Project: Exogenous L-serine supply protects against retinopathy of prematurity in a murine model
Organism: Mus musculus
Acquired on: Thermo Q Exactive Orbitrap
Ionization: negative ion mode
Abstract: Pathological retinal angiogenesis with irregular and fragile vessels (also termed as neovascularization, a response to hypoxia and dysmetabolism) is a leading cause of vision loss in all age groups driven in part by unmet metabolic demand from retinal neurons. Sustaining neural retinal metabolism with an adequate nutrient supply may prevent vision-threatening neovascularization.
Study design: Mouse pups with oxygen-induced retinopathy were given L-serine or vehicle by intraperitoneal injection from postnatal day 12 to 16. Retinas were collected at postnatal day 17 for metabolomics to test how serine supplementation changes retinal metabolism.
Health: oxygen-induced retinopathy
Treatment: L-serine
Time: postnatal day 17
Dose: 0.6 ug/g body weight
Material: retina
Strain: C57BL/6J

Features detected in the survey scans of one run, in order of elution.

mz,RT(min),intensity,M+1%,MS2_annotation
125.0052,11.41,1.0e6,-,
624.0645,11.41,9.7e5,17,
749.0794,11.41,6.5e5,24,
501.0456,11.41,5.5e5,10,
149.9851,11.41,4.8e5,-,
874.0939,11.41,3.5e5,29,
374.0354,11.41,3.2e5,-,
137.0391,11.41,1.4e5,-,
999.1079,11.41,1.2e5,-,
88.0391,11.44,5.1e5,-,
93.9717,11.44,2.4e5,-,
124.0312,11.46,1.4e6,-,
271.0028,11.46,2.5e5,-,
80.9639,11.46,1.4e5,-,
250.0200,11.46,1.3e5,-,
167.9957,11.46,1.2e5,-,
132.9847,11.50,1.2e5,-,
335.0419,11.50,1.1e5,-,
118.0496,11.54,3.9e5,-,
210.0271,11.54,2.1e5,-,
565.0464,11.56,1.6e6,14,Uridine diphosphate glucose; C15H24N2O17P2 [M-H]-
229.0105,11.56,3.2e5,-,
282.0189,11.56,1.9e5,-,
96.9683,11.56,1.4e5,-,
253.0486,11.56,1.4e5,-,
347.0385,11.59,1.3e5,-,
132.9852,11.59,1.2e5,-,
174.0392,11.61,8.9e5,-,
273.0369,11.63,2.7e5,-,
426.0207,11.63,1.7e5,10,
133.0126,11.65,1.5e7,-,
239.0330,11.65,2.8e5,-,
321.0621,11.65,1.4e5,10,
135.0169,11.65,1.2e5,-,
115.0023,11.67,1.8e6,3,
71.0125,11.67,2.2e5,-,
236.9866,11.67,1.4e5,-,
133.0400,11.69,1.3e5,-,
130.0494,11.71,9.8e5,4,
134.0160,11.71,6.1e5,1,
